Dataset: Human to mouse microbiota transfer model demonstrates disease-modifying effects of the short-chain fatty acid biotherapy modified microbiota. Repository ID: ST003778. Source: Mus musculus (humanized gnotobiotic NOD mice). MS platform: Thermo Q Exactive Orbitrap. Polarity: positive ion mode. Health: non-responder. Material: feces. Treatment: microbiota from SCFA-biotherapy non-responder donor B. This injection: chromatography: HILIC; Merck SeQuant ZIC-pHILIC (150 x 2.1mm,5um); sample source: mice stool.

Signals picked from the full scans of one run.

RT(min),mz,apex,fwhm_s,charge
5.94,271.0583,3.7e6,40,-
5.94,326.1585,3.2e6,36,-
5.94,226.1079,3.2e6,73,-
5.94,256.1181,2.8e6,83,-
5.94,282.1330,2.7e6,24,-
5.94,269.1135,1.8e6,22,-
5.94,152.0709,1.3e6,37,-
5.94,250.1292,1.3e6,24,-
5.94,332.1134,1.1e6,71,-
5.96,233.1499,4.0e6,48,-
5.96,214.1079,2.7e6,102,-
5.96,310.0909,2.4e6,27,-
5.96,271.1122,2.3e6,25,-
5.96,260.1134,2.1e6,30,-
5.96,168.1135,1.8e6,25,-
5.96,166.0867,1.3e6,34,-
5.96,216.0872,1.2e6,66,-
5.97,324.1424,4.9e6,34,-
5.97,397.1134,4.9e6,33,1
5.97,281.0918,3.6e6,25,-
5.97,194.0817,2.7e6,36,-
5.97,229.1552,2.6e6,71,-
5.97,252.0869,2.5e6,31,-
5.97,294.1331,2.3e6,29,-
5.97,327.1077,2.1e6,24,-
5.97,312.1437,2.0e6,55,-
5.97,165.0550,1.8e6,40,-
5.97,240.0871,1.8e6,26,-
5.97,295.1293,1.8e6,25,-
5.97,270.1338,1.7e6,40,-
5.97,104.0707,1.6e6,42,-
5.97,356.1701,1.5e6,60,-
5.99,235.1080,6.1e6,35,-
5.99,270.0976,4.7e6,41,-
5.99,266.1024,4.0e6,63,-
5.99,248.0923,3.9e6,32,-
5.99,296.1130,3.2e6,90,-
5.99,232.1185,3.2e6,20,-
5.99,225.0763,2.9e6,109,-
5.99,225.1235,2.9e6,54,-
5.99,298.1283,2.8e6,33,-
5.99,186.0766,2.5e6,60,-
5.99,192.0695,2.5e6,45,-
5.99,326.1233,2.4e6,42,-
5.99,184.0973,2.0e6,32,-
5.99,219.0869,2.0e6,28,-
5.99,396.1292,1.7e6,28,-
5.99,296.1491,1.6e6,30,-
5.99,231.0868,1.4e6,54,-
5.99,186.1130,1.3e6,42,-
5.99,284.1260,1.3e6,59,-
5.99,128.0708,1.2e6,59,-
5.99,278.1244,1.2e6,54,-
5.99,353.1433,1.2e6,13,-
5.99,380.1716,1.1e6,26,-
6.00,200.0923,3.2e6,81,-
6.00,244.1184,2.8e6,51,-
6.00,252.1233,2.4e6,28,-
6.00,242.1027,2.3e6,34,-
6.00,100.0816,1.8e6,10,-
6.00,368.1340,1.7e6,21,-
6.00,174.1129,1.7e6,76,-
6.00,226.1191,1.7e6,87,-
6.00,231.1344,1.3e6,49,-
6.00,412.1613,1.3e6,24,-
6.00,346.1490,1.3e6,28,-
6.00,199.0607,1.3e6,28,-
6.00,211.0606,1.2e6,25,-
6.00,313.1120,1.1e6,30,-
6.00,178.0867,1.1e6,17,-
6.00,375.1764,1.1e6,25,-
6.02,224.1034,5.9e6,69,-
6.02,310.1284,3.9e6,78,-
6.02,370.1497,3.9e6,29,-
6.02,151.0969,2.0e6,35,-
6.02,140.0709,1.9e6,69,-
6.02,176.0922,1.6e6,29,-
6.02,251.1030,1.6e6,64,-
6.02,374.1444,1.2e6,33,-
6.03,236.0924,3.4e6,47,-
6.03,354.1548,2.9e6,33,-
6.03,170.0815,2.2e6,59,-
6.03,202.1080,1.9e6,80,-
6.03,316.1387,1.7e6,34,-
6.03,338.1601,1.6e6,45,-
6.03,141.1138,1.6e6,101,-
6.03,246.0977,1.6e6,56,-
6.03,367.1513,1.6e6,28,-
6.03,183.0657,1.5e6,38,-
6.03,207.0657,1.5e6,40,-
6.03,379.1510,1.4e6,14,-
6.03,342.1187,1.3e6,21,-
6.03,260.1610,1.3e6,35,-
6.03,193.0501,1.3e6,16,-
6.03,217.0641,1.2e6,15,-
6.05,283.1413,4.3e6,52,1
6.05,158.0816,3.7e6,77,-
6.05,271.1058,2.2e6,19,-
6.05,473.2138,2.0e6,20,-
6.06,243.0869,5.3e6,68,-
6.06,271.0509,1.7e6,33,-
6.06,290.1130,1.3e6,22,-
6.08,408.1655,2.2e6,54,-
6.08,274.1288,1.8e6,25,-
6.08,134.0814,1.7e6,84,-
6.08,286.0792,1.2e6,21,-
6.08,138.0552,1.2e6,51,-
6.08,383.1533,1.2e6,50,-
6.08,301.1190,1.1e6,24,-
6.10,294.0969,3.8e6,61,-
6.10,174.0765,3.7e6,79,-
6.10,300.1441,1.9e6,55,-
6.10,100.0689,1.6e6,5,-
6.10,180.0660,1.3e6,73,-
6.11,309.0376,3.6e6,78,-
6.11,276.1084,2.0e6,53,-
6.11,156.0658,2.0e6,78,-
6.11,218.0929,1.4e6,42,-
6.11,211.1081,1.4e6,45,-
6.11,338.1398,1.3e6,46,-
6.11,344.1327,1.3e6,75,-
6.11,495.2973,1.2e6,20,-
6.13,227.1029,4.4e6,50,-
6.13,235.0606,2.6e6,56,-
6.14,172.0972,1.8e6,90,-
6.16,286.1416,2.0e6,63,-
6.17,328.1389,1.7e6,70,-
6.17,255.0209,1.1e6,16,-
6.19,100.0835,1.7e6,15,-
6.20,192.1388,1.1e6,129,-
6.22,322.1447,1.2e6,18,-
6.23,231.1707,2.8e6,24,-
6.25,255.0374,1.3e6,15,-
6.28,100.0688,1.8e6,13,-
6.35,271.0624,2.2e6,25,-
6.35,100.0811,1.2e6,15,-
6.38,271.0596,2.5e6,21,-
6.41,195.1232,2.4e6,10,-
6.44,130.1593,1.2e6,91,-
6.50,255.0211,1.2e6,18,-
6.60,334.0899,1.8e6,76,-
6.67,169.0975,1.3e6,87,-
6.69,410.3266,1.2e6,29,-
6.70,255.0376,1.9e6,24,-
6.70,100.0701,1.8e6,8,-
6.70,440.2777,1.6e6,38,-
6.73,271.1300,1.2e6,28,-
6.76,277.0475,1.8e6,37,-
6.76,100.0824,1.5e6,7,-
6.80,100.0689,1.7e6,16,-
6.86,155.0818,4.1e6,92,-
6.87,186.0939,1.3e6,62,-
6.90,100.0869,1.2e6,16,-
6.90,128.9537,1.1e6,40,-
6.92,100.0818,1.5e6,24,-
6.92,100.0696,1.4e6,28,-
6.93,100.0647,1.7e6,11,-
6.95,452.1536,1.4e6,46,-
6.98,182.0794,4.6e6,65,-
7.02,200.1481,1.2e6,47,-
7.06,100.0704,1.1e6,25,-
7.10,100.0826,1.5e6,23,-
7.19,100.0648,1.6e6,11,-
7.19,100.0878,1.5e6,5,-
7.28,452.3224,1.7e6,71,-
7.33,100.0827,1.1e6,7,-
7.38,276.1961,1.8e6,61,-
7.45,146.9807,1.8e6,20,-
7.47,144.9825,4.5e6,18,-
7.48,411.1931,1.8e6,14,1
7.50,405.2178,1.6e6,8,-
7.50,240.0697,1.5e6,6,-
7.50,429.2386,1.5e6,14,-
7.50,391.2850,1.4e6,9,1
7.50,456.3300,1.1e6,11,-
7.51,630.2981,3.4e6,6,1
7.53,362.2538,1.8e6,6,-
7.53,355.2631,1.4e6,21,-
7.53,295.1084,1.4e6,5,-
7.54,362.2179,1.4e6,4,-
7.56,239.1396,3.7e6,12,-
7.56,568.3409,2.5e6,7,1
7.56,245.1865,1.7e6,9,-
7.57,387.2494,5.6e6,9,1
7.57,522.3561,3.9e6,5,1
7.57,701.4945,2.8e6,5,1
7.57,524.3716,2.7e6,9,-
7.57,651.3614,2.6e6,11,1
7.57,520.3405,2.2e6,5,-
7.57,453.8452,2.2e6,5,-
7.59,190.0506,1.5e6,4,-
7.60,281.0923,5.4e6,6,-
7.60,482.3615,2.8e6,5,-
7.60,322.1280,2.7e6,25,-
7.60,409.1649,2.4e6,13,-
7.60,353.1710,2.1e6,24,-
7.60,378.1550,2.1e6,10,-
7.60,431.2177,2.0e6,10,-
7.60,334.1295,2.0e6,10,-
7.60,396.1295,2.0e6,12,-
